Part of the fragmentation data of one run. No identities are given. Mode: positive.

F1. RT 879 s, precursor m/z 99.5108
peaks = [(98.006,436),(97.008,1000),(93.004,35),(92.946,70),(89.002,143),(88.003,911),(79.996,92),(78.999,101)]

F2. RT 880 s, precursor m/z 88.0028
peaks = [(88.004,575),(85.012,1000),(84.000,550)]

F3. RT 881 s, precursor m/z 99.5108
peaks = [(98.007,398),(97.050,38),(97.007,1000),(96.009,42),(89.000,268),(88.002,475),(87.007,32),(79.994,35),(78.997,149),(74.940,33)]

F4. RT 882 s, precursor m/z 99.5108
peaks = [(98.005,138),(97.991,128),(97.008,1000),(96.928,74),(95.053,54),(89.936,59),(89.002,219),(88.004,646),(87.002,360),(84.992,89),(83.083,56)]

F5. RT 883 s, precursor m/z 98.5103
peaks = [(97.006,222),(96.007,643),(91.003,30),(88.002,379),(87.003,1000),(80.922,29),(79.996,29),(77.997,137)]

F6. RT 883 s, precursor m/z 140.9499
peaks = [(140.949,1000),(131.974,64),(131.947,79),(129.982,34),(128.953,89),(118.953,69),(118.029,32),(117.957,32),(116.986,47),(114.957,34),(112.970,72),(111.947,34),(107.948,32),(102.946,32),(98.973,66),(98.031,48),(97.966,54),(90.944,64)]

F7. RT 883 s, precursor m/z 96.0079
peaks = [(94.011,103),(92.997,1000),(90.945,107),(87.002,129),(86.003,124),(83.992,129)]

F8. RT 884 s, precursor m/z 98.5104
peaks = [(97.007,185),(96.008,510),(93.001,23),(90.946,48),(88.023,102),(88.003,169),(87.003,1000),(86.005,64),(78.995,44),(78.053,13),(77.998,94)]

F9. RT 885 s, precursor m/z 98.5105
peaks = [(97.008,207),(96.007,543),(95.012,27),(93.003,21),(90.942,68),(89.962,26),(88.003,88),(87.003,1000),(85.019,17),(77.997,120),(76.998,20),(76.015,14)]

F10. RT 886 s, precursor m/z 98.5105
peaks = [(97.008,140),(96.086,17),(96.041,31),(96.008,597),(95.011,26),(90.948,50),(88.974,29),(88.951,15),(88.004,20),(87.983,29),(87.092,34),(87.003,1000),(86.003,34),(81.959,17),(79.018,25),(78.997,44),(77.998,91)]

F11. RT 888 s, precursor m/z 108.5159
peaks = [(106.029,143),(105.002,46),(98.943,37),(98.010,56),(97.988,34),(97.027,196),(96.009,595),(95.011,135),(90.946,109),(88.019,130),(87.003,1000),(86.004,88),(79.017,30),(77.997,192),(77.001,43)]

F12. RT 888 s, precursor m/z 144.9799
peaks = [(144.982,282),(137.949,60),(135.970,89),(133.960,36),(131.962,255),(123.959,36),(122.040,81),(122.015,201),(121.963,1000),(116.002,166),(115.961,143),(104.889,31),(104.002,51),(102.967,105),(84.956,566)]

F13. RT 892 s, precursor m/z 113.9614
peaks = [(113.962,1000),(112.025,7),(111.012,6),(108.957,42),(103.006,6),(100.941,102),(100.000,7),(98.998,10),(92.950,7),(91.996,9),(91.946,28),(90.945,425),(89.947,8)]

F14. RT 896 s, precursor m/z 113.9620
peaks = [(113.962,1000),(108.957,90),(108.011,13),(100.941,190),(93.008,10),(90.999,7),(90.946,437),(90.019,8),(89.996,6),(89.965,12),(89.938,7)]

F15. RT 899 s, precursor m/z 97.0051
peaks = [(92.946,96),(90.945,101),(87.002,1000),(86.007,146),(77.996,162)]

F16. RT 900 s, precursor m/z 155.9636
peaks = [(150.965,870),(148.973,118),(142.950,374),(140.948,160),(136.950,229),(132.955,1000),(129.992,214),(128.936,164),(119.945,168),(118.940,218),(117.948,122),(113.961,160),(112.956,164),(111.981,164),(106.942,118),(102.948,115),(100.941,206),(90.946,447)]

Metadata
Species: Citrus sinensis
Mass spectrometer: maXis 4G
Study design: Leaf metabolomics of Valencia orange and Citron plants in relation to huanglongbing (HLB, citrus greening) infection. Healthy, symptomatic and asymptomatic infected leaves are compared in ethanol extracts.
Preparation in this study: Leaf tissue extracted with ethanol; LC-MS on a maXis 4G QTOF, plate-based runs with ethanol blanks and pooled QC injections.
Sample: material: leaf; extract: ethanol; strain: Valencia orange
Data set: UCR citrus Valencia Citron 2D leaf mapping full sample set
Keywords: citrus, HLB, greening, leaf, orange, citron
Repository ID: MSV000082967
